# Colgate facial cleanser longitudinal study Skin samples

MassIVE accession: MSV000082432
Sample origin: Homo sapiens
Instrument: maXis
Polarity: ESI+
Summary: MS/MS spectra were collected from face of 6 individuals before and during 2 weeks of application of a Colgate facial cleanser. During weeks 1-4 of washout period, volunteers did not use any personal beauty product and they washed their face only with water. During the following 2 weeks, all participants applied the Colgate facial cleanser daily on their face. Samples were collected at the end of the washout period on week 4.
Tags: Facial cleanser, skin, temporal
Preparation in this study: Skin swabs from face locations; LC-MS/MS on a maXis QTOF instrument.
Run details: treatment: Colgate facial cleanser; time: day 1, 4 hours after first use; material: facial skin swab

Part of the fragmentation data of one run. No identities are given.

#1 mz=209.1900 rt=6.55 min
#M/Z, Abundance
95.0849, 100
107.0815, 46
110.0701, 43
111.0955, 37
111.1152, 25
120.0988, 39
123.0744, 24
125.0933, 19
135.1248, 28
165.1194, 20
187.1517, 24
191.1716, 77
191.2032, 65
203.0576, 34

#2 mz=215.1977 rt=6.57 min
#M/Z, Abundance
95.0811, 9
99.1129, 7
103.0707, 9
107.0868, 9
109.0965, 9
115.0740, 8
125.0883, 7
135.1124, 8
157.1203, 5
181.1531, 5
195.1753, 7
197.1871, 7
198.1471, 6
215.1953, 100

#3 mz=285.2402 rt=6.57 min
#M/Z, Abundance
95.0872, 75
98.1118, 77
117.0678, 98
130.0883, 60
149.1149, 60
163.1405, 87
175.1488, 74
177.1700, 100
209.1933, 74
211.2102, 57
221.1795, 65
247.2328, 61
265.2486, 58
266.2379, 65

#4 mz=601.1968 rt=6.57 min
#M/Z, Abundance
133.0873, 31
147.1120, 22
177.1273, 36
233.0723, 90
233.0977, 49
265.1407, 32
285.2525, 28
375.2037, 26
381.0992, 100
382.0880, 34
479.1426, 45
479.1905, 50
583.4231, 27
599.3425, 60

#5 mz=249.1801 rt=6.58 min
#M/Z, Abundance
118.8496, 24
169.1276, 18
181.1298, 38
209.1909, 23
231.2162, 35
249.1796, 100

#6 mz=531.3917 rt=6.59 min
#M/Z, Abundance
129.0667, 29
137.1350, 28
159.1151, 22
171.1079, 41
189.1328, 24
223.0783, 26
249.1344, 24
283.1294, 25
324.2455, 24
357.2262, 24
413.2630, 38
511.3967, 27
529.2719, 49
529.3484, 100

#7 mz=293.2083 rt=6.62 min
#M/Z, Abundance
95.0838, 9
105.0677, 7
109.0999, 7
153.0651, 6
155.0457, 8
155.1051, 9
233.1844, 9
241.1860, 7
260.2104, 8
275.1778, 6
275.2259, 12
277.2169, 12
291.2281, 8
293.2041, 100

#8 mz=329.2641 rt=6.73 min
#M/Z, Abundance
95.0838, 9
97.0691, 8
107.0833, 9
109.1020, 9
123.1159, 8
135.1154, 6
149.1339, 8
163.1457, 9
219.2161, 54
237.2260, 100
238.2326, 21
255.2301, 25
311.2642, 42
312.2702, 15

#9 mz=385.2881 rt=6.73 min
#M/Z, Abundance
107.0651, 10
108.0715, 2
109.0659, 2
119.0831, 1
125.0950, 2
173.1183, 1
179.1125, 2
184.1159, 1
187.0233, 2
267.2007, 1
324.3278, 3
327.1569, 1
383.2599, 1
385.2845, 100

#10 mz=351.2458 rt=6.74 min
#M/Z, Abundance
109.1056, 60
113.1403, 92
121.1061, 69
139.1158, 84
139.1461, 71
177.1290, 63
177.1877, 77
219.0928, 72
247.1355, 92
261.2173, 63
309.1545, 66
333.1982, 100
333.2650, 76
333.3435, 64

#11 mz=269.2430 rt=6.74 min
#M/Z, Abundance
109.1077, 13
111.0794, 15
115.0725, 13
131.0768, 16
143.0966, 18
149.1305, 15
163.1442, 15
167.1445, 14
199.1751, 16
205.1442, 15
219.2033, 39
221.1956, 16
223.2014, 16
237.2209, 100

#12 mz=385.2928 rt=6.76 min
#M/Z, Abundance
95.0789, 38
107.0667, 87
120.0639, 100
150.0846, 40
160.0805, 50
189.0088, 62
207.1303, 49
283.2671, 46
294.2091, 38
325.1998, 43
339.2585, 34
383.1817, 34
383.2281, 31
383.2635, 97

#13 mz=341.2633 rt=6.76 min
#M/Z, Abundance
124.1169, 6
139.0803, 6
163.0729, 31
183.1332, 8
240.2252, 19
247.2411, 7
294.2160, 6
295.2219, 6
296.2885, 7
306.2621, 7
323.2411, 6
324.2215, 6
339.2464, 39
341.2590, 100

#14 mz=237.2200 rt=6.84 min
#M/Z, Abundance
93.0715, 6
97.0626, 7
115.1010, 6
119.0482, 6
121.0925, 9
123.1137, 10
139.1063, 6
163.0772, 5
163.1441, 7
218.1981, 6
219.2082, 9
219.2206, 10
220.2082, 7
237.2178, 100

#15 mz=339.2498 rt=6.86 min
#M/Z, Abundance
91.0530, 6
93.0765, 8
113.0966, 7
125.0964, 11
161.1311, 7
275.1997, 7
283.1650, 8
293.2149, 100
294.2237, 21
319.2519, 17
321.2424, 10
337.0967, 23
337.2327, 9
337.2662, 14

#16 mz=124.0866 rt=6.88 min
#M/Z, Abundance
123.1119, 42
124.0851, 100

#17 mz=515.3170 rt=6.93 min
#M/Z, Abundance
133.0797, 11
165.0926, 5
177.1019, 7
177.1208, 7
223.1968, 7
239.1434, 17
239.1629, 15
285.2717, 12
399.2910, 6
435.3633, 100
436.3675, 30
437.3593, 7
513.3242, 18
513.3605, 22

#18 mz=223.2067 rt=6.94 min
#M/Z, Abundance
93.0780, 16
111.0723, 10
135.1105, 17
139.1031, 5
139.1433, 13
205.1908, 41
207.1530, 14
223.2030, 100

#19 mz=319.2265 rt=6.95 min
#M/Z, Abundance
109.1089, 61
111.1078, 39
121.1124, 84
123.1212, 86
125.0553, 95
225.2185, 100
226.2223, 89
258.0162, 24
261.1718, 52
297.1632, 21
300.2633, 47
317.2383, 15

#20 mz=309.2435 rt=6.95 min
#M/Z, Abundance
109.1138, 44
127.0754, 73
138.9907, 44
145.0918, 56
149.1283, 50
159.1107, 56
173.1261, 46
183.1028, 73
223.1584, 72
260.2067, 54
277.2332, 54
307.1510, 64
307.2133, 100
307.2510, 86

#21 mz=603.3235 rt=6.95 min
#M/Z, Abundance
179.1136, 2
189.1281, 2
257.1844, 2
319.2279, 2
391.3173, 2
435.3312, 2
436.3341, 2
483.3705, 9
484.3685, 3
523.4261, 3
601.3299, 2
601.3597, 4
601.3987, 2
603.3195, 100

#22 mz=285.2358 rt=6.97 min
#M/Z, Abundance
99.0791, 20
109.0983, 26
121.1065, 39
123.1203, 22
181.1649, 25
205.1961, 32
205.2242, 32
207.1995, 20
217.1768, 21
219.2209, 56
223.2061, 100
257.2096, 20
269.2531, 64
271.2178, 95

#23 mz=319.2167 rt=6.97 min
#M/Z, Abundance
135.0710, 39
165.1266, 57
188.1055, 57
189.1410, 99
197.1290, 55
212.2036, 100
215.1547, 72
219.1397, 52
249.1560, 44
251.0718, 59
263.1694, 66
273.2168, 89
299.1441, 82
301.2586, 46

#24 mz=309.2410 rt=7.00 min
#M/Z, Abundance
95.0821, 9
99.0864, 9
107.0817, 20
109.1003, 10
147.0817, 11
157.1083, 10
163.1100, 10
179.1416, 30
259.2226, 9
277.2200, 100
278.2206, 18
293.2988, 10
307.2354, 24
309.2384, 84

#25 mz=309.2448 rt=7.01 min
#M/Z, Abundance
93.0684, 16
99.0795, 8
121.1076, 8
151.1075, 8
151.1122, 10
179.1426, 31
203.1372, 9
207.1329, 7
231.2041, 10
277.2144, 100
278.2303, 21
307.2126, 11
307.2398, 17
307.2584, 17

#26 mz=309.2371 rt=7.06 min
#M/Z, Abundance
93.0636, 5
99.0861, 7
109.1069, 5
121.1046, 5
151.1179, 11
179.1451, 5
203.1318, 13
231.2175, 6
241.2007, 6
259.2122, 5
277.2219, 100
278.2205, 13
307.2127, 9
307.2699, 13

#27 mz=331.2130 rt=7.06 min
#M/Z, Abundance
89.0614, 39
93.0468, 51
93.0610, 41
95.0795, 86
109.1016, 43
135.0951, 41
149.0805, 39
151.0829, 85
163.1451, 61
221.2338, 69
285.2131, 54
295.2538, 38
313.2662, 100
314.3317, 38

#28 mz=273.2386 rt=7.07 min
#M/Z, Abundance
96.0924, 13
97.0954, 8
123.1265, 7
125.1381, 7
137.1463, 10
158.0994, 5
193.1963, 9
211.2072, 100
211.2466, 11
212.2107, 11
229.2392, 7
255.2387, 9
256.2222, 10
270.1952, 7

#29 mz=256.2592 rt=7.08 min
#M/Z, Abundance
85.0973, 1
88.0844, 2
102.0822, 3
111.0791, 1
139.1401, 2
167.1400, 1
194.1867, 2
232.8176, 2
237.2431, 1
240.2361, 2
254.2457, 1
256.2618, 100

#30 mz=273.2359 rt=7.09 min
#M/Z, Abundance
83.0856, 16
95.0870, 19
97.0981, 13
103.0883, 10
115.0739, 12
123.1154, 13
135.1122, 13
211.2047, 100
211.2415, 36
212.1887, 9
245.2019, 14
255.2028, 7
271.1753, 8
273.2387, 17
